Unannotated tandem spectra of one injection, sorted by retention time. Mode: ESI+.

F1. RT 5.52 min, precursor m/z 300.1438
[97.053,17]
[127.032,24]
[148.992,21]
[156.013,24]
[188.030,24]
[194.004,16]
[200.103,36]
[202.179,19]
[225.090,38]
[235.068,33]
[240.203,78]
[241.164,49]
[254.174,102]
[255.294,24]
[258.164,29]
[264.230,27]
[265.170,31]
[269.830,19]
[270.783,19]
[281.215,35]
[282.218,260]
[283.210,999]

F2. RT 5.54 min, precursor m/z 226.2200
[86.082,349]
[100.136,278]
[109.051,33]
[111.112,41]
[122.162,62]
[123.070,168]
[127.166,61]
[139.989,70]
[141.007,178]
[144.066,42]
[150.058,227]
[152.121,68]
[153.040,34]
[156.015,61]
[166.148,585]
[167.182,999]
[168.175,206]
[180.211,137]
[184.134,219]
[185.033,80]
[198.246,57]
[209.184,201]

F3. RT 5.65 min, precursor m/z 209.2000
[100.100,37]
[107.111,29]
[113.067,30]
[121.091,72]
[127.104,23]
[133.098,35]
[135.096,114]
[137.114,34]
[139.034,78]
[144.950,18]
[147.123,27]
[149.062,249]
[151.167,145]
[152.113,88]
[153.157,71]
[163.098,128]
[167.017,266]
[173.164,30]
[177.069,90]
[182.172,87]
[191.087,999]
[192.210,45]

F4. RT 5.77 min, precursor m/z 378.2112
[95.085,248]
[97.064,623]
[99.044,999]
[101.058,284]
[113.059,429]
[115.075,363]
[123.080,511]
[141.091,387]
[142.099,305]
[150.019,219]
[182.112,220]
[238.035,202]
[244.741,274]
[254.088,231]
[326.717,198]
[339.186,256]
[360.114,258]
[360.287,532]
[372.965,223]

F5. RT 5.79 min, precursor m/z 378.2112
[96.995,341]
[98.936,420]
[101.115,215]
[111.047,226]
[113.045,226]
[115.007,270]
[123.008,350]
[139.040,100]
[141.011,218]
[142.016,120]
[155.026,234]
[157.021,255]
[227.107,129]
[248.163,319]
[318.099,220]
[320.128,160]
[337.001,221]
[342.372,252]
[343.192,286]
[355.171,102]
[360.209,999]
[361.161,713]

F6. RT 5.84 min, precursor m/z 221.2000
[109.091,71]
[111.046,82]
[121.081,42]
[125.060,84]
[133.035,54]
[137.069,67]
[139.119,28]
[147.132,25]
[149.013,28]
[151.132,35]
[157.032,53]
[159.075,35]
[161.066,141]
[163.173,126]
[165.055,85]
[175.069,241]
[177.200,34]
[178.904,145]
[185.150,32]
[193.083,263]
[203.085,999]
[204.044,88]

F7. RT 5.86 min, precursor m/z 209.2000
[100.080,32]
[109.081,54]
[111.029,32]
[113.102,75]
[121.038,102]
[135.136,141]
[137.076,31]
[139.069,107]
[148.968,264]
[151.086,261]
[152.152,94]
[153.047,95]
[163.044,182]
[166.163,30]
[167.033,461]
[176.958,58]
[179.171,35]
[181.150,160]
[182.176,132]
[189.860,42]
[191.087,999]
[192.000,62]

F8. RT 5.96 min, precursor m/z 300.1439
[123.018,28]
[137.139,28]
[145.079,31]
[147.085,24]
[156.081,32]
[165.093,20]
[170.212,40]
[184.201,23]
[198.997,20]
[210.952,38]
[236.923,69]
[240.249,72]
[241.207,29]
[253.284,46]
[256.957,24]
[258.208,61]
[264.300,83]
[265.325,103]
[277.112,45]
[282.127,365]
[283.246,999]
[284.125,42]

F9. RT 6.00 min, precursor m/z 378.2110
[95.076,102]
[97.081,280]
[99.071,263]
[101.060,114]
[109.031,120]
[111.114,120]
[113.013,153]
[115.060,255]
[123.106,154]
[138.975,122]
[140.959,116]
[157.032,215]
[248.213,135]
[287.260,73]
[318.121,268]
[320.040,96]
[332.265,69]
[337.104,73]
[343.262,89]
[360.173,999]
[361.145,636]
[369.118,74]

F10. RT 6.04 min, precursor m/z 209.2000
[100.095,64]
[111.089,55]
[113.076,116]
[121.012,53]
[123.102,34]
[133.070,23]
[135.105,50]
[139.043,60]
[140.951,23]
[149.018,247]
[151.015,178]
[152.192,45]
[153.074,53]
[163.055,202]
[165.131,24]
[167.059,242]
[173.223,87]
[177.142,69]
[181.124,54]
[183.057,24]
[191.061,999]
[192.126,40]

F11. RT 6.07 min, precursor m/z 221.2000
[99.090,14]
[111.115,20]
[119.137,14]
[122.050,19]
[123.105,84]
[124.953,21]
[132.999,17]
[137.130,30]
[145.082,23]
[151.090,58]
[157.152,50]
[161.053,136]
[163.035,171]
[164.164,13]
[164.999,117]
[175.191,154]
[177.134,27]
[178.098,35]
[179.228,87]
[180.095,19]
[203.230,999]
[204.173,18]

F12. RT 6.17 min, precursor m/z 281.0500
[123.044,89]
[137.154,37]
[153.019,45]
[165.103,29]
[168.118,63]
[169.133,89]
[181.124,59]
[189.205,33]
[193.158,106]
[203.111,31]
[205.079,35]
[207.219,58]
[217.248,54]
[219.206,29]
[221.116,193]
[223.139,105]
[235.120,206]
[239.189,67]
[245.265,161]
[249.218,32]
[253.156,67]
[263.186,999]

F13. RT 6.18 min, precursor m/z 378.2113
[95.085,322]
[97.064,999]
[99.044,766]
[101.060,342]
[115.075,373]
[123.080,991]
[131.070,429]
[141.091,477]
[142.099,318]
[220.087,252]
[266.990,261]
[321.183,264]
[342.244,271]
[360.062,267]
[360.194,486]
[360.284,542]

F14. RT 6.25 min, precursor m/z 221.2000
[109.137,56]
[111.018,88]
[112.991,43]
[121.098,55]
[125.043,50]
[133.092,104]
[136.078,32]
[137.117,81]
[147.111,28]
[151.098,103]
[159.127,84]
[161.083,164]
[162.044,136]
[163.043,265]
[165.079,100]
[175.111,287]
[177.105,79]
[179.019,185]
[179.931,50]
[193.180,216]
[203.106,999]
[204.076,105]

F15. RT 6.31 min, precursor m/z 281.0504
[109.101,37]
[123.126,113]
[137.079,56]
[149.056,42]
[155.071,45]
[167.208,48]
[169.116,61]
[181.188,76]
[193.119,98]
[203.202,45]
[207.128,55]
[217.053,72]
[221.139,194]
[222.093,44]
[223.131,166]
[235.126,215]
[239.155,61]
[249.247,74]
[253.138,106]
[263.288,999]
[264.112,49]
[267.116,41]

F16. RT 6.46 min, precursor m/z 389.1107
[111.036,58]
[139.159,73]
[149.063,58]
[223.237,98]
[249.212,102]
[257.211,53]
[277.237,49]
[291.252,55]
[307.222,96]
[329.083,245]
[331.318,218]
[333.267,65]
[343.239,106]
[344.299,147]
[345.173,82]
[353.322,85]
[359.152,58]
[361.226,107]
[370.393,142]
[371.313,999]
[372.385,808]
[380.413,126]

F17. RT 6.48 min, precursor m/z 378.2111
[85.067,103]
[97.129,343]
[99.060,324]
[101.028,240]
[109.099,94]
[111.094,219]
[113.071,226]
[115.079,244]
[123.068,272]
[141.116,177]
[142.007,112]
[156.948,398]
[171.115,146]
[248.237,335]
[251.294,122]
[280.158,95]
[316.231,98]
[318.164,244]
[337.337,119]
[343.377,139]
[360.261,999]
[361.262,683]

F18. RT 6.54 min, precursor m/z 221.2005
[94.985,17]
[113.040,27]
[122.023,15]
[123.057,31]
[125.103,56]
[133.110,79]
[137.129,28]
[143.138,33]
[147.194,47]
[149.196,24]
[151.029,22]
[158.989,35]
[162.974,212]
[165.100,87]
[175.182,115]
[179.063,186]
[180.017,42]
[189.107,19]
[192.113,20]
[193.129,64]
[203.085,999]
[204.180,22]

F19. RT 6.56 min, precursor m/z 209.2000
[113.084,35]
[121.140,11]
[123.133,31]
[127.066,17]
[133.105,33]
[135.054,133]
[137.013,52]
[138.045,15]
[139.066,77]
[145.148,19]
[147.136,27]
[149.015,251]
[151.032,153]
[152.192,22]
[153.054,99]
[163.193,72]
[165.059,34]
[166.927,284]
[179.174,10]
[181.224,18]
[182.196,141]
[191.100,999]

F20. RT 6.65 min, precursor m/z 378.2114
[95.063,162]
[97.038,177]
[99.078,271]
[100.994,173]
[111.002,74]
[113.077,185]
[115.058,300]
[123.127,195]
[127.058,80]
[131.092,83]
[141.006,102]
[155.131,98]
[157.014,153]
[195.223,75]
[295.367,70]
[304.238,81]
[318.151,77]
[332.338,156]
[342.343,81]
[343.182,162]
[360.349,999]
[361.238,551]

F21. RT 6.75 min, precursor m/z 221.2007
[109.149,47]
[111.020,24]
[113.100,28]
[123.022,36]
[125.066,74]
[133.117,19]
[135.082,39]
[136.068,57]
[148.968,45]
[151.150,30]
[155.075,32]
[161.012,153]
[162.053,21]
[163.094,160]
[165.083,85]
[175.186,155]
[177.175,56]
[178.182,24]
[179.165,153]
[193.184,175]
[203.074,999]
[204.138,46]

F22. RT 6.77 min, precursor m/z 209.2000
[100.134,30]
[113.098,95]
[121.005,43]
[123.094,30]
[123.964,37]
[125.038,37]
[135.114,108]
[136.907,58]
[139.025,86]
[147.076,48]
[148.997,370]
[151.094,100]
[152.089,77]
[153.044,68]
[163.071,69]
[167.026,345]
[173.223,54]
[177.110,52]
[181.143,83]
[182.230,245]
[191.068,999]
[192.078,74]

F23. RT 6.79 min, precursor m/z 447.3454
[85.074,336]
[99.054,318]
[100.082,58]
[123.061,65]
[141.038,999]
[142.079,588]
[149.091,74]
[169.033,69]
[287.107,56]
[288.100,53]
[289.239,771]
[290.178,949]
[307.250,146]
[308.202,347]
[371.320,47]
[385.169,55]
[403.144,170]
[412.217,47]
[413.323,135]
[430.300,246]
[431.211,295]
[439.852,126]

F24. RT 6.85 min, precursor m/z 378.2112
[97.067,189]
[99.129,195]
[101.101,189]
[108.957,82]
[111.119,163]
[113.044,216]
[115.071,105]
[122.982,199]
[141.116,177]
[195.090,162]
[213.032,97]
[220.195,70]
[231.192,76]
[246.204,108]
[248.192,96]
[293.182,119]
[301.225,72]
[320.210,148]
[343.279,104]
[350.284,103]
[360.225,999]
[361.207,442]

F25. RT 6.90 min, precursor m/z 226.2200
[113.056,21]
[123.155,87]
[138.081,29]
[141.136,290]
[144.165,53]
[148.109,33]
[150.164,173]
[152.045,84]
[155.169,59]
[156.095,54]
[164.149,30]
[166.122,403]
[167.146,999]
[168.057,57]
[169.076,26]
[180.192,44]
[184.224,82]
[191.188,22]
[198.041,26]
[208.202,599]
[209.099,31]
[209.789,23]

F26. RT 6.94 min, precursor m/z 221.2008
[97.104,23]
[109.144,24]
[113.042,37]
[122.965,60]
[124.875,26]
[133.042,91]
[135.019,31]
[137.054,36]
[145.163,21]
[146.864,28]
[159.070,43]
[161.059,168]
[163.161,128]
[164.117,25]
[165.119,59]
[175.129,125]
[177.092,71]
[179.212,184]
[193.204,171]
[203.105,999]
[204.022,56]
[212.037,35]

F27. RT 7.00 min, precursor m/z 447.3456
[85.086,351]
[86.062,77]
[99.021,305]
[100.125,58]
[123.050,54]
[141.047,999]
[142.056,451]
[149.001,71]
[289.226,495]
[290.138,896]
[307.222,170]
[308.215,217]
[318.236,45]
[371.290,61]
[388.172,50]
[403.254,104]
[412.466,62]
[413.297,105]
[430.301,182]
[431.248,282]
[432.140,203]
[439.838,68]

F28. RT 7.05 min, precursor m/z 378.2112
[97.065,691]
[99.044,999]
[111.080,373]
[115.075,556]
[123.080,359]
[131.070,355]
[134.886,306]
[137.158,259]
[141.091,557]
[176.048,360]
[190.076,283]
[196.855,279]
[210.838,279]
[222.044,254]
[264.841,282]
[280.056,327]
[360.234,532]
[360.278,471]

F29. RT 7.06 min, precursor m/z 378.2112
[97.031,199]
[99.063,294]
[101.068,167]
[108.915,120]
[112.982,297]
[115.036,273]
[122.999,283]
[141.058,167]
[156.996,183]
[195.083,165]
[248.068,216]
[299.884,168]
[315.135,130]
[316.180,116]
[318.120,275]
[320.337,224]
[337.169,131]
[342.187,117]
[343.188,358]
[346.177,154]
[360.197,984]
[361.261,999]

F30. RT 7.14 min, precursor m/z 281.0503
[121.067,46]
[123.044,77]
[151.032,42]
[166.132,44]
[169.171,69]
[181.163,84]
[183.083,40]
[193.029,54]
[195.039,41]
[205.229,47]
[207.102,89]
[217.038,48]
[221.123,195]
[223.032,79]
[235.134,193]
[239.150,84]
[244.281,44]
[245.241,171]
[253.183,81]
[262.239,67]
[263.142,999]
[264.278,64]

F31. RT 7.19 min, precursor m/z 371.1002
[91.057,18]
[149.045,54]
[167.056,15]
[223.063,11]
[266.999,370]
[268.263,13]
[268.978,34]
[281.051,69]
[285.009,999]
[299.061,59]
[339.038,25]
[355.070,680]

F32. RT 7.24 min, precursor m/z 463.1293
[165.038,51]
[191.208,50]
[237.248,76]
[349.289,56]
[365.275,49]
[370.880,76]
[375.194,75]
[383.219,70]
[387.374,53]
[399.329,71]
[401.356,52]
[403.218,299]
[405.241,164]
[417.275,106]
[419.174,142]
[427.139,176]
[428.254,93]
[444.271,147]
[445.293,999]
[446.176,345]
[454.235,95]
[454.839,200]

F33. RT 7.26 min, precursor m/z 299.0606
[123.113,70]
[153.126,38]
[154.992,58]
[171.191,28]
[175.135,26]
[183.209,44]
[193.174,26]
[199.166,129]
[211.136,79]
[212.988,25]
[217.162,45]
[225.217,68]
[235.232,77]
[238.943,209]
[243.097,25]
[253.226,248]
[257.276,65]
[267.333,44]
[271.317,28]
[280.269,45]
[281.230,685]
[283.127,999]

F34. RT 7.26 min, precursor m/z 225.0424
[105.034,74]
[113.060,42]
[123.080,157]
[126.091,48]
[137.096,111]
[147.043,42]
[151.111,78]
[165.054,131]
[165.100,420]
[165.138,73]
[166.159,171]
[166.957,505]
[179.106,239]
[182.154,95]
[183.102,84]
[188.106,44]
[206.117,116]
[207.102,134]
[207.136,90]
[208.033,67]
[209.029,999]
[211.008,294]

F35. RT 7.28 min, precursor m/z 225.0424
[111.104,43]
[113.123,49]
[125.087,31]
[127.116,32]
[137.174,70]
[139.155,37]
[149.132,52]
[151.193,61]
[161.133,49]
[165.151,274]
[166.097,52]
[168.065,31]
[179.079,193]
[181.958,29]
[183.183,81]
[189.096,82]
[193.145,56]
[197.237,51]
[207.101,696]
[209.139,999]
[209.989,39]
[211.006,174]

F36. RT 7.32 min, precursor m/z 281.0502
[125.080,39]
[137.044,36]
[153.077,66]
[160.875,43]
[166.136,61]
[167.180,33]
[168.151,171]
[169.186,65]
[181.125,96]
[193.147,43]
[203.171,50]
[207.103,36]
[221.212,173]
[223.123,42]
[235.143,121]
[239.072,78]
[245.161,168]
[246.004,40]
[249.234,49]
[253.234,40]
[263.125,999]
[264.328,79]

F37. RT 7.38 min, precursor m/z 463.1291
[109.013,90]
[177.179,49]
[283.231,42]
[297.013,41]
[307.233,64]
[309.233,44]
[343.262,42]
[375.353,56]
[387.206,48]
[400.067,58]
[401.378,49]
[403.059,295]
[403.671,63]
[405.302,247]
[417.356,44]
[419.085,132]
[427.320,196]
[428.299,50]
[444.403,209]
[445.342,999]
[446.143,516]
[454.796,63]

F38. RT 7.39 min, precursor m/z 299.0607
[122.956,18]
[153.047,12]
[167.002,12]
[169.122,33]
[193.100,26]
[199.126,71]
[211.173,48]
[225.067,16]
[235.122,45]
[239.247,61]
[244.971,25]
[249.111,16]
[253.227,115]
[255.121,12]
[256.799,15]
[263.223,85]
[265.183,13]
[267.167,20]
[271.333,17]
[281.267,220]
[283.058,999]
[283.890,21]

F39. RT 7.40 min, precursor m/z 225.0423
[95.085,30]
[109.065,45]
[121.101,43]
[123.080,57]
[137.096,102]
[153.055,39]
[165.055,65]
[165.099,240]
[166.158,91]
[166.957,241]
[167.072,37]
[171.894,32]
[179.107,145]
[182.154,45]
[184.968,39]
[204.249,31]
[206.118,47]
[207.102,53]
[207.137,44]
[208.050,33]
[209.029,999]
[211.008,305]

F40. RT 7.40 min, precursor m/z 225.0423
[123.030,28]
[125.117,13]
[135.093,13]
[137.031,49]
[138.862,14]
[141.016,21]
[142.975,24]
[147.174,38]
[161.129,23]
[165.139,131]
[166.087,25]
[167.064,44]
[179.091,105]
[183.000,60]
[189.194,34]
[193.135,48]
[193.860,15]
[197.165,68]
[207.014,624]
[208.220,67]
[208.969,999]
[210.984,152]

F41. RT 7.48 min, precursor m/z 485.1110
[180.984,66]
[223.106,79]
[239.112,68]
[291.239,69]
[297.138,86]
[311.268,62]
[351.185,65]
[353.304,83]
[355.148,100]
[359.334,136]
[369.191,84]
[397.304,131]
[424.028,110]
[425.184,475]
[426.216,100]
[427.344,123]
[443.311,82]
[449.086,101]
[466.481,186]
[467.346,999]
[468.401,269]
[476.928,106]

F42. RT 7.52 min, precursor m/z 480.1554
[287.226,81]
[296.280,76]
[309.256,114]
[354.277,90]
[368.398,77]
[391.168,117]
[395.150,108]
[417.339,173]
[420.516,386]
[421.493,210]
[422.361,165]
[423.284,84]
[433.398,133]
[434.464,80]
[435.442,129]
[443.350,78]
[444.364,94]
[445.272,131]
[461.406,619]
[462.367,999]
[463.431,599]
[471.937,234]

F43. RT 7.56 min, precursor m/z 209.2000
[109.147,32]
[113.095,82]
[114.092,22]
[121.078,48]
[124.120,22]
[125.009,24]
[126.902,17]
[135.174,128]
[139.108,72]
[145.095,42]
[148.943,169]
[151.172,98]
[152.120,56]
[153.090,90]
[163.152,141]
[167.054,332]
[173.118,27]
[177.176,44]
[181.185,43]
[182.127,238]
[191.192,999]
[192.246,27]

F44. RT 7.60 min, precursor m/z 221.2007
[109.076,69]
[113.095,100]
[121.044,68]
[125.012,161]
[133.039,67]
[137.110,73]
[139.050,64]
[143.126,51]
[150.145,36]
[151.124,151]
[159.116,117]
[161.119,473]
[161.938,53]
[163.074,280]
[165.172,139]
[175.162,452]
[177.109,177]
[179.196,216]
[179.913,50]
[193.088,273]
[203.175,999]
[204.126,150]

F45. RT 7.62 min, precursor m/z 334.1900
[96.960,442]
[99.046,217]
[101.000,490]
[109.052,189]
[111.012,161]
[112.964,349]
[115.012,385]
[123.098,188]
[131.033,190]
[138.982,112]
[148.970,344]
[155.117,237]
[157.022,179]
[167.044,209]
[169.081,358]
[171.021,343]
[204.081,121]
[257.050,266]
[267.197,154]
[299.130,190]
[316.262,451]
[317.179,999]

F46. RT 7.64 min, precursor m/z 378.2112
[90.062,326]
[97.064,999]
[99.044,739]
[102.034,365]
[115.075,672]
[124.004,367]
[129.980,326]
[131.071,372]
[132.990,348]
[141.091,496]
[195.125,416]
[275.711,356]
[312.257,342]
[316.224,348]
[360.200,458]
[360.289,380]

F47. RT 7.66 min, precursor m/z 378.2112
[95.089,109]
[97.068,187]
[99.064,313]
[101.028,129]
[110.977,194]
[113.010,207]
[115.094,201]
[123.084,171]
[133.123,100]
[140.934,318]
[156.922,317]
[167.072,87]
[195.080,369]
[196.127,134]
[248.120,217]
[318.367,105]
[321.127,95]
[332.005,104]
[343.118,180]
[355.197,88]
[360.238,999]
[361.141,605]

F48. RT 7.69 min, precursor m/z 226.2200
[100.115,462]
[110.110,57]
[122.041,95]
[123.147,66]
[126.152,67]
[127.129,45]
[128.154,118]
[136.034,80]
[138.077,103]
[141.122,291]
[150.028,269]
[155.203,76]
[166.159,724]
[167.100,999]
[168.111,145]
[169.141,110]
[180.187,105]
[184.130,136]
[190.183,47]
[192.202,51]
[194.177,50]
[208.228,563]

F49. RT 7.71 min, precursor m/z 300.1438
[150.892,34]
[157.097,32]
[168.125,39]
[179.017,24]
[181.098,50]
[186.131,35]
[214.964,42]
[236.885,50]
[240.171,39]
[241.199,24]
[254.032,27]
[255.279,112]
[256.300,27]
[258.236,97]
[259.026,28]
[264.184,34]
[265.207,52]
[269.265,34]
[270.186,24]
[271.023,28]
[282.155,383]
[283.194,999]

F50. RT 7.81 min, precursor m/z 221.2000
[71.049,15]
[109.048,59]
[113.075,17]
[123.144,22]
[125.028,47]
[126.145,20]
[133.023,25]
[135.102,63]
[136.140,27]
[137.107,34]
[139.024,13]
[149.131,16]
[151.070,41]
[161.052,184]
[163.145,144]
[164.117,19]
[165.134,114]
[175.155,191]
[178.893,103]
[193.039,96]
[203.073,999]
[204.035,70]

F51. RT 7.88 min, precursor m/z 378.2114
[91.050,369]
[97.064,538]
[99.044,999]
[101.059,545]
[111.136,347]
[115.075,517]
[123.080,543]
[133.085,382]
[136.112,629]
[142.099,475]
[164.106,555]
[205.054,327]
[210.107,419]
[221.855,325]
[262.719,381]
[305.924,418]
[314.002,406]
[319.192,359]
[346.053,352]
[360.177,555]
[376.664,360]

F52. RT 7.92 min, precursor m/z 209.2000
[113.128,53]
[121.030,84]
[123.091,37]
[124.120,31]
[125.100,35]
[131.156,22]
[133.112,37]
[135.100,75]
[136.871,40]
[139.043,110]
[147.150,22]
[149.033,420]
[153.057,96]
[163.074,92]
[166.135,31]
[167.180,337]
[173.117,56]
[177.200,43]
[181.107,76]
[182.176,198]
[191.124,999]
[192.210,103]

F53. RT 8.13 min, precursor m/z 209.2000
[97.118,34]
[98.987,27]
[100.109,97]
[109.118,37]
[121.082,44]
[123.078,40]
[125.134,27]
[133.094,35]
[135.042,103]
[138.974,109]
[149.004,221]
[151.081,177]
[152.136,91]
[155.161,21]
[163.193,80]
[165.135,32]
[167.123,337]
[181.050,103]
[182.224,256]
[183.228,22]
[191.123,999]
[192.217,77]

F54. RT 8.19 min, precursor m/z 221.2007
[99.049,64]
[109.122,44]
[121.037,110]
[123.050,28]
[124.990,56]
[133.050,84]
[135.049,40]
[144.890,28]
[147.089,26]
[150.150,61]
[151.111,40]
[159.111,30]
[161.131,106]
[162.029,51]
[163.061,228]
[163.949,51]
[175.132,119]
[179.164,97]
[179.919,39]
[185.201,26]
[193.117,224]
[203.055,999]

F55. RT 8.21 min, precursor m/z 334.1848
[95.129,119]
[97.062,518]
[98.984,176]
[101.029,407]
[108.977,253]
[111.095,149]
[112.991,314]
[115.013,379]
[121.039,116]
[122.991,175]
[148.982,353]
[151.121,114]
[155.094,136]
[157.048,162]
[167.068,263]
[169.060,300]
[171.142,471]
[271.213,121]
[274.127,158]
[299.307,322]
[316.390,455]
[317.248,999]

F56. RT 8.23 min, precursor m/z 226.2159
[86.015,431]
[100.064,139]
[122.140,78]
[122.997,91]
[126.847,30]
[132.066,46]
[136.109,48]
[141.089,185]
[150.145,191]
[155.095,53]
[166.076,574]
[167.086,999]
[169.214,22]
[180.181,99]
[180.979,39]
[184.143,102]
[184.986,30]
[190.140,30]
[194.158,48]
[198.125,40]
[208.086,633]
[209.114,153]

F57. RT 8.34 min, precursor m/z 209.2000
[99.112,13]
[113.104,31]
[121.122,28]
[123.160,28]
[124.093,43]
[125.100,12]
[132.964,14]
[139.135,81]
[148.980,206]
[149.865,40]
[151.137,123]
[152.156,81]
[165.060,15]
[166.077,36]
[167.052,284]
[181.124,39]
[191.116,999]
[202.142,19]

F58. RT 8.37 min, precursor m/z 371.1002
[91.057,13]
[149.045,44]
[167.055,11]
[266.999,374]
[268.978,36]
[281.051,81]
[285.009,999]
[299.062,56]
[339.039,29]
[355.070,758]

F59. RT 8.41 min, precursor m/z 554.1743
[255.178,75]
[313.246,104]
[353.208,55]
[371.022,692]
[382.083,67]
[439.297,58]
[440.133,67]
[451.456,75]
[452.977,55]
[465.155,73]
[469.192,124]
[473.185,68]
[474.230,62]
[491.249,84]
[494.306,117]
[495.561,75]
[496.376,143]
[508.493,69]
[519.265,205]
[535.388,160]
[536.360,442]
[537.423,999]

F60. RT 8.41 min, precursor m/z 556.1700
[133.086,999]
[222.056,132]
[305.956,127]
[400.453,146]
[467.329,146]
[469.504,136]
[483.272,159]
[498.136,150]
[537.568,236]

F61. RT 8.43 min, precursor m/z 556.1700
[325.283,34]
[371.280,200]
[372.265,41]
[373.226,129]
[377.288,33]
[428.480,39]
[441.271,31]
[442.357,36]
[471.198,72]
[493.245,59]
[495.382,46]
[496.392,61]
[497.284,38]
[498.562,44]
[503.301,31]
[510.554,35]
[520.304,30]
[521.341,139]
[537.718,190]
[538.504,291]
[539.408,999]
[547.360,78]

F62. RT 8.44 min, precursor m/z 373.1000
[112.867,13]
[149.045,35]
[169.204,14]
[186.834,13]
[266.999,96]
[267.999,67]
[268.996,407]
[270.975,34]
[283.047,85]
[283.261,43]
[285.009,263]
[286.009,160]
[287.007,937]
[301.059,70]
[329.849,14]
[331.101,14]
[341.036,63]
[356.072,18]
[357.067,999]

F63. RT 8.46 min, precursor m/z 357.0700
[122.984,28]
[180.980,25]
[208.969,26]
[267.011,348]
[267.999,667]
[269.004,999]
[269.999,72]
[271.125,98]
[283.007,36]
[285.019,185]
[286.051,207]
[287.096,214]
[296.178,37]
[297.166,75]
[299.194,25]
[311.213,30]
[313.035,22]
[321.236,37]
[338.182,25]
[339.242,148]
[340.164,44]
[341.029,122]

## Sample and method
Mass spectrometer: LTQ Velos ETD
Sample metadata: method: LC-MS/MS lipidomics, positive mode; run type: blank
Title: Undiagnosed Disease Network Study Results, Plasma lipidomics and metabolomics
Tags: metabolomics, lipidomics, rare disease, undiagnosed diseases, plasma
